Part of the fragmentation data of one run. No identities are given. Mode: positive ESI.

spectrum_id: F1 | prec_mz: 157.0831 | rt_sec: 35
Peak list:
(97.030, 8.1)
(97.101, 3.3)
(98.994, 7.0)
(99.046, 7.7)
(124.993, 4.0)
(133.018, 7.0)
(134.037, 2.9)
(139.078, 5.3)
(142.049, 7.9)
(150.996, 6.6)
(157.082, 100.0)

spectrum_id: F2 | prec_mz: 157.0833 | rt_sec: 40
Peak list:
(114.054, 3.0)
(115.963, 12.4)
(116.947, 2.9)
(123.030, 3.6)
(125.002, 5.5)
(127.029, 5.1)
(131.007, 3.6)
(134.039, 3.8)
(141.088, 4.4)
(145.050, 3.5)
(146.028, 7.0)
(148.101, 4.7)
(155.056, 3.6)
(157.084, 100.0)

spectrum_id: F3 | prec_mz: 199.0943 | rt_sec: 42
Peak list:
(95.048, 50.0)
(99.041, 100.0)
(105.042, 40.7)
(140.038, 42.6)
(152.983, 51.8)
(154.044, 44.4)
(154.087, 50.0)
(155.075, 61.1)
(157.998, 51.8)
(171.068, 61.1)
(176.015, 79.6)
(177.020, 57.4)
(178.024, 62.9)
(181.084, 74.0)

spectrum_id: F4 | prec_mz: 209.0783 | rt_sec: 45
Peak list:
(105.036, 13.2)
(126.051, 6.9)
(134.060, 5.2)
(144.047, 6.1)
(149.063, 9.2)
(155.068, 6.1)
(158.053, 5.2)
(162.054, 100.0)
(163.058, 36.5)
(167.067, 8.1)
(180.090, 6.9)
(190.046, 14.4)
(191.988, 6.0)
(209.080, 75.8)

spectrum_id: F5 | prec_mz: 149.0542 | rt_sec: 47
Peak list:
(95.047, 3.5)
(97.007, 2.4)
(105.033, 23.5)
(114.064, 3.1)
(121.026, 4.3)
(125.001, 3.1)
(134.040, 4.5)
(135.049, 2.9)
(139.025, 3.5)
(149.058, 100.0)

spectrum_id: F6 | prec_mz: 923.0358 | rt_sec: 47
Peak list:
(229.921, 10.1)
(245.937, 12.7)
(247.931, 34.3)
(250.914, 10.5)
(321.925, 15.5)
(411.945, 9.4)
(431.946, 10.5)
(453.949, 12.2)
(545.962, 11.9)
(565.968, 32.3)
(677.976, 48.9)
(678.974, 14.9)
(789.992, 100.0)
(790.995, 8.9)

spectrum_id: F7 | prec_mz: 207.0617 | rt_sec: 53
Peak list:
(84.960, 8.9)
(105.031, 14.0)
(106.987, 6.8)
(131.001, 6.0)
(139.164, 7.7)
(149.098, 9.5)
(160.992, 6.5)
(171.061, 5.7)
(188.060, 6.5)
(189.071, 7.4)
(190.077, 6.0)
(191.147, 9.2)
(195.083, 7.4)
(207.065, 100.0)

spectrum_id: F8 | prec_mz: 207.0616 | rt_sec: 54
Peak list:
(99.001, 9.1)
(105.038, 21.0)
(118.095, 11.9)
(118.968, 8.8)
(143.995, 9.1)
(153.039, 9.1)
(160.067, 9.7)
(169.044, 9.9)
(171.062, 8.0)
(177.057, 9.1)
(189.061, 11.6)
(195.964, 8.0)
(197.062, 8.6)
(207.063, 100.0)

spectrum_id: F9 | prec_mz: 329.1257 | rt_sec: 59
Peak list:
(83.048, 9.9)
(114.053, 10.5)
(129.095, 9.9)
(149.059, 100.0)
(171.083, 9.9)
(183.101, 10.8)
(187.027, 16.0)
(199.070, 11.9)
(205.038, 35.8)
(261.133, 8.1)
(263.034, 8.7)
(307.085, 9.9)
(327.118, 9.0)
(329.128, 61.9)

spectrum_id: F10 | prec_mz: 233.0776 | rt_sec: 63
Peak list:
(143.110, 7.9)
(187.090, 7.6)
(189.996, 9.6)
(197.013, 10.3)
(209.070, 14.1)
(216.093, 6.5)
(233.079, 100.0)

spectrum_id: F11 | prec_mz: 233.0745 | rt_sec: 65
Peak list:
(106.034, 52.1)
(114.057, 45.8)
(116.975, 62.5)
(117.072, 41.7)
(140.050, 50.0)
(167.072, 41.7)
(173.014, 54.2)
(189.044, 60.4)
(190.038, 70.8)
(197.008, 72.9)
(209.062, 56.3)
(210.045, 62.5)
(210.832, 97.9)
(215.064, 100.0)

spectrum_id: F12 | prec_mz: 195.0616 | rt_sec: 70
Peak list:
(133.019, 4.3)
(133.081, 4.1)
(135.041, 14.0)
(148.072, 5.4)
(149.015, 5.4)
(170.975, 10.7)
(171.003, 7.1)
(171.068, 6.4)
(172.948, 4.6)
(177.032, 5.6)
(177.108, 5.4)
(184.080, 6.4)
(187.049, 4.3)
(195.059, 100.0)

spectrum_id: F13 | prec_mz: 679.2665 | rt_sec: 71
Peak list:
(221.097, 4.6)
(279.144, 4.6)
(334.268, 4.7)
(337.103, 66.2)
(365.137, 100.0)
(366.138, 23.0)
(387.997, 5.8)
(411.932, 4.0)
(443.860, 4.6)
(504.009, 4.2)

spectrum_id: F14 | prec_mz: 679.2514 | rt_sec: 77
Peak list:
(143.107, 4.3)
(261.126, 4.4)
(337.106, 50.2)
(338.112, 5.2)
(365.134, 100.0)
(366.132, 17.1)

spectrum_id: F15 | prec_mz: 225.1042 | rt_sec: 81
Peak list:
(114.101, 92.7)
(118.942, 100.0)
(119.008, 51.2)
(126.050, 51.2)
(139.977, 63.4)
(140.999, 48.8)
(143.053, 78.1)
(147.085, 46.3)
(159.964, 46.3)
(183.028, 51.2)
(201.960, 63.4)
(204.034, 53.7)
(207.983, 46.3)
(208.094, 43.9)

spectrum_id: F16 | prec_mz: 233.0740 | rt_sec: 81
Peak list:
(95.088, 8.7)
(105.035, 6.8)
(124.015, 6.1)
(139.958, 7.9)
(143.074, 5.8)
(165.045, 5.0)
(174.006, 5.8)
(178.991, 5.0)
(181.995, 9.7)
(209.065, 29.5)
(215.024, 10.5)
(228.971, 13.2)
(233.076, 100.0)

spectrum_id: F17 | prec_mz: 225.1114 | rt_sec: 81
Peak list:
(84.961, 4.6)
(105.033, 7.9)
(117.982, 11.5)
(121.105, 4.8)
(126.057, 5.2)
(143.962, 11.7)
(154.945, 7.5)
(161.068, 7.3)
(194.985, 5.4)
(198.071, 7.1)
(200.973, 6.1)
(202.981, 4.6)
(212.070, 5.0)
(225.108, 100.0)

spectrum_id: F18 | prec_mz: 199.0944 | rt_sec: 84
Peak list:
(77.032, 8.1)
(83.086, 7.1)
(88.958, 6.4)
(124.998, 5.3)
(125.093, 6.6)
(146.963, 6.4)
(148.997, 5.1)
(170.961, 6.1)
(175.039, 7.9)
(176.980, 12.0)
(181.065, 5.6)
(181.084, 11.7)
(185.011, 6.6)
(199.094, 100.0)

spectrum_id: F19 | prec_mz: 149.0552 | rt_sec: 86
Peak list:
(105.034, 16.0)
(106.037, 3.6)
(122.017, 1.7)
(125.094, 1.3)
(126.043, 3.9)
(128.058, 2.6)
(132.008, 2.9)
(135.105, 4.9)
(147.070, 2.5)
(149.059, 100.0)

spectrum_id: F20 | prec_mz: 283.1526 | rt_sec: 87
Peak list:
(103.055, 9.6)
(105.031, 11.0)
(123.115, 7.9)
(143.969, 8.2)
(144.078, 8.2)
(151.079, 11.0)
(153.128, 6.8)
(163.083, 12.1)
(173.011, 11.3)
(196.080, 9.6)
(197.048, 6.8)
(249.192, 9.0)
(250.051, 9.0)
(283.151, 100.0)

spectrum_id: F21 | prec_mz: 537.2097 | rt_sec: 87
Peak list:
(223.095, 10.3)
(225.109, 8.9)
(239.046, 4.2)
(336.338, 4.2)
(337.105, 100.0)
(338.105, 30.0)
(365.135, 5.1)
(480.133, 4.2)

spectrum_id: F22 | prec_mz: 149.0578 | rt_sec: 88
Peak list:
(85.011, 2.1)
(87.045, 2.4)
(97.976, 2.3)
(105.032, 15.4)
(116.984, 2.1)
(126.040, 3.1)
(140.053, 2.1)
(149.060, 100.0)

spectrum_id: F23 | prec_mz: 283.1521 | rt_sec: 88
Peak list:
(107.050, 8.7)
(111.119, 9.3)
(121.065, 7.3)
(139.113, 7.0)
(145.015, 7.3)
(147.014, 7.9)
(147.085, 7.6)
(204.058, 12.9)
(215.019, 7.0)
(223.094, 9.0)
(247.181, 7.9)
(262.090, 12.1)
(281.135, 7.3)
(283.150, 100.0)

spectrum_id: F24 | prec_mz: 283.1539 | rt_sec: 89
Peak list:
(83.086, 11.8)
(97.104, 12.2)
(105.030, 9.7)
(107.079, 9.7)
(151.105, 11.5)
(151.146, 11.1)
(176.977, 9.7)
(220.097, 11.5)
(223.094, 21.5)
(244.948, 10.1)
(266.039, 10.1)
(269.059, 10.8)
(274.968, 9.7)
(283.151, 100.0)

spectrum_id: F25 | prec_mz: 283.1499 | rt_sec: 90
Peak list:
(141.091, 7.9)
(163.111, 6.9)
(174.967, 7.9)
(186.011, 10.2)
(187.054, 10.2)
(196.022, 10.5)
(223.094, 32.1)
(225.040, 8.2)
(228.064, 11.8)
(243.027, 10.5)
(249.150, 8.9)
(265.118, 8.9)
(275.085, 12.1)
(283.149, 100.0)

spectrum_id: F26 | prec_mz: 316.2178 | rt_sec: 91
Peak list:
(105.033, 6.7)
(149.059, 100.0)
(150.063, 12.0)
(216.124, 6.1)

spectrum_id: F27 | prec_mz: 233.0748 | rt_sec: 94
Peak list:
(92.054, 6.7)
(105.034, 10.4)
(141.056, 8.7)
(144.921, 7.0)
(158.117, 6.4)
(183.099, 5.2)
(191.021, 6.4)
(209.067, 9.3)
(215.016, 5.2)
(217.105, 5.8)
(225.146, 7.5)
(233.078, 100.0)

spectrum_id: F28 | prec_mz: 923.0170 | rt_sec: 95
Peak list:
(247.932, 12.4)
(319.936, 5.8)
(321.927, 23.3)
(341.936, 8.3)
(433.948, 6.7)
(453.951, 11.5)
(565.964, 18.8)
(566.964, 6.0)
(675.974, 6.1)
(677.974, 37.7)
(678.981, 6.3)
(789.986, 50.9)
(790.981, 7.0)
(923.014, 100.0)

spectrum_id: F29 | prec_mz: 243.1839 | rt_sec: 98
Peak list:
(81.072, 16.6)
(97.101, 8.4)
(101.061, 10.8)
(102.089, 23.2)
(105.033, 13.3)
(123.116, 36.7)
(125.054, 7.8)
(156.983, 7.5)
(158.985, 9.3)
(183.096, 8.1)
(203.028, 8.4)
(224.173, 10.5)
(240.046, 7.5)
(243.186, 100.0)

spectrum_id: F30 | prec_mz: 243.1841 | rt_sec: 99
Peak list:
(102.092, 32.2)
(103.027, 4.7)
(103.098, 6.3)
(105.033, 11.4)
(120.084, 4.7)
(128.105, 7.0)
(163.157, 4.4)
(173.011, 4.7)
(174.976, 4.4)
(198.111, 5.7)
(207.094, 8.1)
(219.010, 5.4)
(225.116, 7.0)
(243.185, 100.0)

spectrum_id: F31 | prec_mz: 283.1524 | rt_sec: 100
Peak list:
(137.106, 5.2)
(137.962, 5.0)
(155.036, 5.0)
(156.873, 7.1)
(227.128, 5.4)
(231.073, 6.0)
(242.088, 5.6)
(248.185, 6.6)
(261.065, 8.5)
(263.087, 5.2)
(265.116, 13.3)
(265.254, 8.9)
(279.982, 5.0)
(283.151, 100.0)

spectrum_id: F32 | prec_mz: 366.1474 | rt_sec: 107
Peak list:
(83.053, 34.2)
(163.029, 24.3)
(167.066, 25.2)
(205.079, 27.0)
(216.128, 31.5)
(224.028, 29.7)
(233.084, 26.1)
(243.089, 27.0)
(251.084, 29.7)
(270.061, 31.5)
(296.926, 30.6)
(300.139, 26.1)
(321.114, 100.0)
(321.148, 25.2)

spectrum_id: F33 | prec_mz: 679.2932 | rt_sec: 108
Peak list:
(259.050, 7.5)
(261.136, 8.5)
(279.142, 11.3)
(322.979, 7.9)
(337.033, 7.5)
(337.103, 68.7)
(338.104, 28.7)
(365.135, 100.0)
(366.141, 28.7)
(367.131, 8.9)
(367.154, 8.5)
(508.956, 6.9)
(548.022, 7.9)
(568.990, 6.9)

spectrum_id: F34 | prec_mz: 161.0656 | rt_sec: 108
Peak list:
(116.974, 7.4)
(125.057, 6.0)
(126.043, 17.7)
(129.040, 9.7)
(131.973, 6.0)
(135.047, 8.0)
(143.070, 6.4)
(147.875, 6.7)
(148.062, 12.4)
(161.065, 100.0)

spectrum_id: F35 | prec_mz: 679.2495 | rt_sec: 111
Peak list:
(97.029, 5.7)
(143.070, 12.9)
(161.082, 5.5)
(186.093, 7.3)
(221.105, 11.9)
(337.103, 92.8)
(338.106, 10.7)
(364.439, 5.3)
(365.134, 100.0)
(366.142, 42.9)
(384.058, 5.5)
(450.030, 5.8)
(537.095, 5.3)
(599.947, 5.5)

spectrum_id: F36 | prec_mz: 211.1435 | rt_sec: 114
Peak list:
(99.047, 5.5)
(105.033, 28.0)
(123.084, 5.1)
(136.090, 6.2)
(149.059, 62.8)
(155.067, 5.1)
(165.140, 6.4)
(179.036, 5.7)
(193.087, 5.9)
(193.134, 60.4)
(194.139, 6.8)
(202.060, 7.9)
(206.057, 7.0)
(211.142, 100.0)

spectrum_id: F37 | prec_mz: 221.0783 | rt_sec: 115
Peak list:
(77.038, 10.0)
(116.113, 9.3)
(123.116, 13.8)
(130.066, 8.6)
(136.114, 17.0)
(137.096, 8.3)
(139.123, 19.7)
(141.956, 9.3)
(163.078, 9.0)
(174.900, 11.1)
(180.069, 15.6)
(188.057, 10.4)
(208.143, 10.4)
(221.080, 100.0)

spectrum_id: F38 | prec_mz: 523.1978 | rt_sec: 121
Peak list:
(115.038, 6.1)
(209.079, 13.5)
(213.795, 6.1)
(233.075, 4.9)
(281.126, 6.9)
(283.121, 5.2)
(326.098, 5.1)
(337.103, 100.0)
(338.105, 10.1)
(339.115, 5.2)
(395.482, 5.7)
(467.830, 8.8)
(493.296, 11.2)
(507.505, 7.6)

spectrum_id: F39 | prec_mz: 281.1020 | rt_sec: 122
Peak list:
(110.983, 10.5)
(169.051, 13.6)
(185.083, 52.5)
(191.068, 18.3)
(197.083, 12.8)
(211.055, 17.9)
(232.062, 10.9)
(237.028, 15.8)
(247.049, 12.3)
(253.109, 11.3)
(259.066, 82.9)
(268.027, 13.2)
(268.073, 100.0)
(277.074, 43.6)

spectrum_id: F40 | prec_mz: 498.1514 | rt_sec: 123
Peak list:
(125.061, 7.2)
(133.050, 11.3)
(153.058, 11.6)
(154.065, 8.5)
(170.058, 8.1)
(185.080, 100.0)
(186.083, 13.2)
(197.080, 8.3)
(209.082, 14.4)
(227.091, 9.6)
(281.103, 11.2)
(317.076, 5.6)
(317.118, 8.8)
(498.148, 45.6)

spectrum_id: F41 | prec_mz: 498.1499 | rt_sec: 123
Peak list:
(115.041, 9.1)
(153.055, 11.3)
(154.060, 8.7)
(184.997, 9.2)
(185.080, 100.0)
(186.084, 14.7)
(197.081, 9.0)
(209.080, 16.3)
(227.091, 22.3)
(299.112, 15.8)
(311.115, 8.7)
(317.117, 17.2)
(403.094, 10.0)
(498.153, 88.5)

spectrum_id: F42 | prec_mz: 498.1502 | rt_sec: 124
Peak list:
(87.047, 7.8)
(115.042, 10.7)
(133.050, 13.9)
(153.055, 26.8)
(185.082, 100.0)
(186.082, 13.5)
(209.077, 11.5)
(227.095, 25.3)
(251.122, 13.2)
(281.100, 12.9)
(317.119, 14.0)
(337.111, 10.8)
(453.139, 8.5)
(498.149, 64.6)

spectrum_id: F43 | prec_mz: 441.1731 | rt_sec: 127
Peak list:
(109.061, 6.2)
(154.997, 8.3)
(158.061, 6.0)
(181.012, 6.4)
(186.058, 6.6)
(201.039, 6.0)
(283.139, 6.4)
(295.049, 7.0)
(295.177, 6.6)
(307.981, 7.0)
(315.136, 6.8)
(323.146, 11.5)
(439.190, 8.5)
(441.171, 100.0)

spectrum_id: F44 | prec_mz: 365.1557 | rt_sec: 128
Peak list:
(120.062, 5.5)
(163.042, 9.6)
(219.105, 6.5)
(225.096, 11.8)
(248.067, 6.7)
(284.103, 8.2)
(289.038, 8.6)
(299.073, 6.7)
(305.157, 8.0)
(321.050, 5.7)
(346.130, 9.2)
(362.412, 7.8)
(363.096, 7.6)
(363.162, 100.0)

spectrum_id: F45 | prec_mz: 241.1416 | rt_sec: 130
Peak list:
(91.045, 11.4)
(111.080, 8.3)
(117.070, 11.0)
(123.080, 14.7)
(140.033, 11.0)
(147.119, 8.9)
(162.097, 13.5)
(185.011, 9.8)
(197.130, 8.6)
(207.106, 14.7)
(209.049, 9.2)
(211.132, 8.6)
(223.148, 8.9)
(241.142, 100.0)

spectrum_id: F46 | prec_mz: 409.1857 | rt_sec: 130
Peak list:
(177.018, 7.4)
(215.020, 10.6)
(216.026, 6.9)
(219.967, 6.9)
(247.057, 8.8)
(320.204, 8.8)
(323.246, 7.4)
(332.118, 10.1)
(334.107, 8.6)
(349.134, 10.1)
(365.150, 11.1)
(391.188, 26.0)
(392.188, 7.4)
(409.187, 100.0)

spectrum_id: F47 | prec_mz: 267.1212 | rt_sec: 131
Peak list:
(95.079, 7.0)
(109.101, 12.8)
(145.066, 13.1)
(158.063, 6.8)
(165.016, 7.0)
(195.036, 7.5)
(205.038, 7.0)
(209.083, 10.3)
(209.132, 11.1)
(215.026, 8.8)
(231.101, 7.3)
(243.031, 11.1)
(250.092, 7.0)
(267.120, 100.0)

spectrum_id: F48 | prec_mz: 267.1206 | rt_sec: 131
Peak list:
(123.071, 5.7)
(139.110, 5.7)
(165.007, 6.9)
(208.124, 6.3)
(217.997, 6.3)
(220.102, 7.5)
(231.148, 6.3)
(239.035, 5.7)
(245.027, 6.7)
(249.063, 8.8)
(249.158, 7.5)
(251.174, 5.9)
(261.072, 5.9)
(267.120, 100.0)

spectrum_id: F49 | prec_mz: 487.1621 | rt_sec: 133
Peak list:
(209.079, 32.3)
(210.081, 4.4)
(267.162, 4.4)
(301.072, 100.0)
(302.074, 17.8)
(319.083, 4.1)
(320.088, 4.0)
(485.221, 5.0)

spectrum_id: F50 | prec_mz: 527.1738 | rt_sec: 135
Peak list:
(183.061, 4.2)
(185.045, 4.3)
(203.064, 4.4)
(265.099, 5.3)
(267.158, 4.2)
(272.063, 3.8)
(281.134, 3.8)
(283.144, 11.6)
(284.115, 8.1)
(329.078, 3.6)
(337.101, 6.9)
(338.107, 4.8)
(431.019, 4.1)
(527.174, 100.0)

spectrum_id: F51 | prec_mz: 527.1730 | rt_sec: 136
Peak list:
(140.076, 6.3)
(221.073, 11.8)
(267.119, 5.8)
(269.144, 7.2)
(281.137, 6.7)
(283.115, 9.0)
(283.145, 15.1)
(335.164, 7.3)
(337.105, 9.9)
(338.103, 6.3)
(362.225, 9.9)
(414.165, 6.4)
(465.166, 6.3)
(527.174, 100.0)

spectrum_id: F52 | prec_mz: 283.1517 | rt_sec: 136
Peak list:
(147.086, 2.7)
(172.059, 3.9)
(175.192, 2.1)
(205.121, 2.2)
(209.103, 2.1)
(234.090, 2.1)
(243.148, 1.8)
(265.112, 3.0)
(265.142, 12.7)
(266.144, 3.7)
(267.164, 1.9)
(281.111, 2.6)
(281.132, 4.0)
(283.151, 100.0)

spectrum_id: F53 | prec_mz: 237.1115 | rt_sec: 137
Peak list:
(83.049, 8.6)
(99.079, 10.7)
(105.022, 7.9)
(149.098, 8.6)
(155.004, 11.3)
(160.048, 8.2)
(160.076, 13.1)
(179.066, 9.6)
(206.048, 8.9)
(209.120, 7.6)
(215.027, 8.2)
(216.036, 8.2)
(223.956, 7.6)
(237.109, 100.0)

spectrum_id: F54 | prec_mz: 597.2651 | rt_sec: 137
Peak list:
(152.102, 4.2)
(213.222, 4.9)
(265.143, 20.5)
(281.137, 12.6)
(283.116, 9.3)
(283.151, 100.0)
(284.116, 7.5)
(284.154, 19.6)
(323.129, 4.7)
(337.107, 37.1)
(338.113, 4.3)
(339.139, 4.1)
(339.164, 6.2)
(381.124, 4.0)

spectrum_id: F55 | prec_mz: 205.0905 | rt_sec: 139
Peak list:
(117.036, 12.7)
(123.069, 6.5)
(141.093, 12.4)
(160.134, 10.7)
(161.065, 35.8)
(172.054, 25.7)
(175.106, 7.5)
(176.068, 7.5)
(177.090, 6.5)
(182.076, 8.1)
(194.054, 9.4)
(205.088, 100.0)

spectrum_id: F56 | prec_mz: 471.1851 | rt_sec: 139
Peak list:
(165.093, 8.1)
(171.066, 6.4)
(183.066, 6.8)
(208.057, 6.6)
(234.092, 14.7)
(243.086, 7.3)
(259.084, 8.8)
(268.093, 7.0)
(277.113, 9.6)
(283.150, 16.9)
(441.170, 9.8)
(454.137, 6.6)
(468.656, 10.3)
(471.183, 100.0)

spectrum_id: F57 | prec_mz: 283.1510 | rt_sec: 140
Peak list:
(105.030, 1.7)
(109.025, 2.2)
(136.078, 1.4)
(139.044, 1.6)
(193.133, 1.3)
(221.140, 1.4)
(265.103, 2.1)
(265.143, 8.5)
(266.146, 1.7)
(267.962, 2.3)
(276.780, 1.4)
(281.135, 10.2)
(281.169, 1.2)
(283.151, 100.0)

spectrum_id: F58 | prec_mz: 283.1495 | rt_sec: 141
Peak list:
(84.959, 1.9)
(99.045, 2.3)
(111.081, 1.7)
(151.040, 1.8)
(163.027, 1.5)
(183.006, 1.8)
(189.061, 1.7)
(219.135, 1.6)
(247.139, 1.7)
(261.075, 2.3)
(265.141, 16.3)
(266.142, 1.8)
(281.142, 8.8)
(283.151, 100.0)

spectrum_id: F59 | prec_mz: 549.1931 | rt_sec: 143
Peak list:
(170.222, 10.7)
(181.053, 10.4)
(181.096, 9.3)
(233.079, 13.2)
(235.057, 10.4)
(267.067, 11.8)
(267.130, 10.1)
(281.096, 12.6)
(323.149, 25.6)
(337.103, 80.9)
(338.103, 17.7)
(387.144, 33.4)
(451.527, 12.1)
(549.196, 100.0)

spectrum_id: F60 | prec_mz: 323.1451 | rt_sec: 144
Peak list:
(105.037, 5.9)
(124.077, 10.9)
(154.123, 5.2)
(169.002, 6.1)
(181.049, 5.2)
(213.162, 5.6)
(215.091, 5.9)
(239.021, 5.4)
(263.079, 6.2)
(278.094, 5.6)
(308.293, 8.0)
(321.130, 8.3)
(321.185, 5.6)
(323.146, 100.0)

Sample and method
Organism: Homo sapiens
Instrument: maXis
Study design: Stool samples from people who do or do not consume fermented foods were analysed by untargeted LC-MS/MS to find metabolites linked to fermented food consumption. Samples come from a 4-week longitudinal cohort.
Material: feces
Project: Danone fermentation study
MassIVE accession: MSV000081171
